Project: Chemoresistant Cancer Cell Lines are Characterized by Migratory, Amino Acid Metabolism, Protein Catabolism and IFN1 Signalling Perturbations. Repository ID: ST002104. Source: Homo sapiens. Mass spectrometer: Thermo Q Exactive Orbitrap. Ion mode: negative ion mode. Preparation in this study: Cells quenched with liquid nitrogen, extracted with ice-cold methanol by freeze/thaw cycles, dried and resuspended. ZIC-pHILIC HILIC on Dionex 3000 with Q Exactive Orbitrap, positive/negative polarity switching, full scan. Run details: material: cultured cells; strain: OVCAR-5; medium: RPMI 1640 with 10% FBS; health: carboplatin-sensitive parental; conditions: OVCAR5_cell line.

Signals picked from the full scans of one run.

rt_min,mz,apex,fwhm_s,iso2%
16.77,138.8599,1.6e6,72,-
16.77,474.6275,5.2e5,69,-
16.77,472.6294,4.9e5,63,-
16.77,399.6650,4.6e5,64,-
16.77,303.7302,2.6e5,22,-
16.80,402.9941,4.8e5,19,-
16.80,116.0714,4.4e5,162,-
16.80,229.7905,3.7e5,116,-
16.82,315.9634,2.5e5,6,-
16.83,218.8278,2.7e5,41,-
16.83,424.9763,2.5e5,8,-
16.85,293.9814,4.9e5,15,-
16.88,271.9996,1.1e6,21,-
16.88,221.0597,3.5e5,13,-
16.89,401.6629,9.2e5,73,-
16.89,301.7668,4.5e5,72,-
16.89,293.1756,3.0e5,114,-
16.89,447.0620,2.6e5,12,-
16.91,227.7931,2.5e6,190,-
16.91,403.6606,9.4e5,60,-
16.91,189.0514,8.7e5,12,-
16.91,425.0797,5.7e5,14,-
16.91,295.7680,4.7e5,144,-
16.91,318.7237,3.8e5,60,-
16.91,285.7989,3.6e5,94,-
16.92,303.7647,6.5e5,60,-
16.92,476.6258,2.9e5,36,-
16.92,205.8663,2.3e5,13,-
16.97,259.0220,1.1e6,15,-
16.97,275.0882,2.3e5,15,-
16.99,316.7259,1.7e6,131,-
17.00,549.9496,2.8e5,17,-
17.00,134.8758,2.4e5,15,-
17.09,321.6960,2.7e5,40,-
17.11,527.9661,7.0e5,48,-
17.12,219.5623,3.0e5,11,-
17.14,426.0215,4.2e5,55,-
17.14,440.1315,2.7e5,15,-
17.15,325.0647,2.3e5,11,-
17.17,303.0829,1.3e6,13,-
17.18,387.6930,1.2e6,175,-
17.18,205.8650,2.4e5,10,-
17.21,300.7583,3.9e5,133,-
17.23,161.0452,1.1e6,14,-
17.23,219.0482,6.8e5,14,-
17.24,241.0301,1.2e6,13,-
17.24,633.1251,1.2e6,14,-
17.24,299.0145,1.0e6,13,-
17.24,672.0573,7.4e5,15,-
17.24,285.0199,6.7e5,13,-
17.24,278.9517,6.7e5,12,-
17.24,251.9601,4.6e5,18,-
17.24,336.0248,3.6e5,16,-
17.24,217.0294,3.4e5,11,-
17.26,673.0577,1.4e6,15,68
17.26,277.0323,3.7e5,10,-
17.26,307.0017,2.8e5,11,-
17.26,203.8140,2.4e5,39,-
17.27,245.0273,7.0e5,13,-
17.27,242.0515,5.1e5,14,-
17.27,320.9962,4.1e5,13,-
17.27,655.1084,3.6e5,14,-
17.27,695.0401,3.1e5,14,-
17.27,337.0239,2.4e5,14,-
17.27,697.0379,2.3e5,9,-
17.29,276.9540,8.3e5,16,-
17.29,215.0324,7.9e5,11,-
17.29,253.9579,3.8e5,16,-
17.29,487.3048,3.6e5,22,-
17.29,179.0821,3.2e5,3,-
17.29,225.0611,2.5e5,9,-
17.29,179.0426,2.4e5,7,-
17.30,513.3283,1.3e6,206,-
17.30,739.4962,6.7e5,202,-
17.30,283.2639,3.5e5,126,-
17.30,179.0342,2.4e5,5,-
17.30,336.5254,2.3e5,17,-
17.32,154.0619,6.2e5,17,-
17.32,677.0488,5.2e5,13,-
17.32,90.0275,3.7e5,89,-
17.33,451.3279,1.9e6,208,-
17.33,306.0763,6.3e5,91,-
17.38,514.3258,1.1e6,38,-
17.38,402.0103,2.9e5,15,-
17.47,184.9852,4.4e5,23,-
17.49,264.9081,3.8e5,26,-
17.49,289.0675,2.6e5,12,-
17.50,159.8866,3.2e5,49,-
17.50,370.8720,3.0e5,17,-
17.53,241.0116,7.6e5,13,-
17.59,293.7699,3.6e5,61,-
17.64,275.0884,4.3e5,10,-
17.66,236.0231,3.1e5,13,-
17.66,249.7815,2.3e5,34,-
17.67,94.9804,2.6e6,18,-
17.67,196.8664,1.3e6,237,-
17.67,297.7656,3.6e5,121,-
17.67,260.8918,2.9e5,27,-
17.72,302.1466,6.3e5,14,-
17.72,336.6546,2.5e5,47,-
17.73,161.8843,2.3e5,41,-
17.78,203.8696,2.3e5,6,-
17.81,172.9575,3.4e5,43,-
17.84,261.0725,7.3e5,13,-
17.84,328.6643,3.2e5,49,-
17.87,247.0568,1.5e6,12,-
17.87,588.0739,4.2e5,16,-
17.87,244.9053,2.6e5,20,-
17.87,229.0460,2.3e5,11,-
17.88,198.1054,2.7e5,14,-
17.92,274.8006,5.0e5,179,-
17.93,204.9129,6.8e5,28,-
17.96,94.9804,2.5e6,32,-
17.96,240.8894,3.0e5,17,-
17.99,225.1605,2.5e6,260,-
17.99,334.6572,6.2e5,48,-
17.99,256.8632,2.4e5,20,-
18.01,216.7951,1.3e6,64,-
18.01,330.6619,7.8e5,47,-
18.01,174.9181,2.4e5,22,-
18.02,332.6594,9.0e5,48,-
18.02,98.9336,4.5e5,77,-
18.02,260.8794,2.7e5,17,-
18.04,214.7976,1.9e6,70,-
18.05,238.7561,8.2e5,60,-
18.05,218.7928,3.1e5,65,-
18.07,96.9354,8.2e5,117,-
18.14,212.7999,1.4e6,64,-
18.14,205.8117,2.8e5,26,-
18.22,100.9853,1.7e6,22,-
18.33,96.9694,2.0e6,98,-
18.33,200.9416,6.2e5,101,-
18.39,138.9412,1.1e6,104,-
18.39,205.8675,2.3e5,8,-
18.40,205.8116,2.8e5,16,-
18.42,182.9310,1.1e6,100,-
18.43,94.9803,2.4e6,5,-
18.45,196.9255,5.0e5,100,-
18.46,282.8873,3.8e5,82,-
18.46,244.9311,2.3e5,49,-
18.51,204.8378,4.6e5,81,-
18.53,276.8530,7.4e5,75,-
18.53,272.8381,5.7e5,22,-
18.56,372.7927,2.7e5,16,-
18.56,604.0694,2.6e5,21,-
18.57,382.8431,3.2e5,58,-
18.57,360.7971,2.8e5,23,-
18.59,222.8846,4.9e5,72,-
18.60,190.8915,6.3e5,76,-
18.60,134.8759,2.4e5,8,-
18.62,496.7109,2.6e5,70,-
18.63,206.8360,4.6e5,225,-
18.63,98.9489,4.0e5,12,-
18.65,520.7556,3.3e5,59,-
18.65,620.7108,2.3e5,7,-
18.68,543.9432,3.6e5,39,-
18.69,129.0191,1.2e6,14,-
18.71,320.8428,8.0e5,73,-
18.71,111.0085,7.2e5,12,-
18.71,230.9731,3.0e5,16,-
18.71,203.8537,2.7e5,188,-
18.71,176.8169,2.3e5,48,-
18.72,94.9804,2.1e6,58,-
18.72,87.0084,3.6e5,7,-
18.72,205.8519,3.1e5,202,-
18.74,209.8274,2.2e6,228,-
18.74,266.9311,7.9e5,16,-
18.74,366.8864,4.9e5,16,-
18.74,466.8433,3.2e5,15,-
18.74,308.8992,2.4e5,21,-
18.75,152.9262,7.6e5,13,-
18.75,252.9326,3.1e5,16,-
18.75,710.6106,2.8e5,8,-
18.75,364.8978,2.4e5,8,-
18.77,410.7386,7.6e5,12,-
18.77,328.9310,7.2e5,16,-
18.77,232.8827,5.8e5,8,-
18.77,270.8380,5.0e5,8,-
18.77,412.7375,4.2e5,10,-
18.77,87.0084,3.3e5,5,-
18.77,404.8433,2.8e5,11,-
18.77,310.7920,2.5e5,8,-
18.78,187.8662,2.5e6,210,-
18.78,234.8717,1.3e6,10,-
18.78,274.8247,1.2e6,11,-
18.78,472.7396,1.2e6,11,-
18.78,192.8798,1.1e6,10,-
18.78,308.7935,6.4e5,6,-
18.78,136.9135,5.9e5,11,-
18.78,174.9080,4.2e5,10,-
18.78,428.8871,3.8e5,14,-
18.78,610.6533,3.8e5,7,-
18.78,466.7067,3.6e5,10,-
18.78,256.8540,3.6e5,13,-
18.78,118.9417,3.2e5,10,-
18.80,196.9161,2.1e6,12,-
18.80,372.7830,1.8e6,12,-
18.80,194.8682,1.5e6,240,-
18.80,334.8278,1.1e6,12,-
18.80,510.6960,6.5e5,8,-
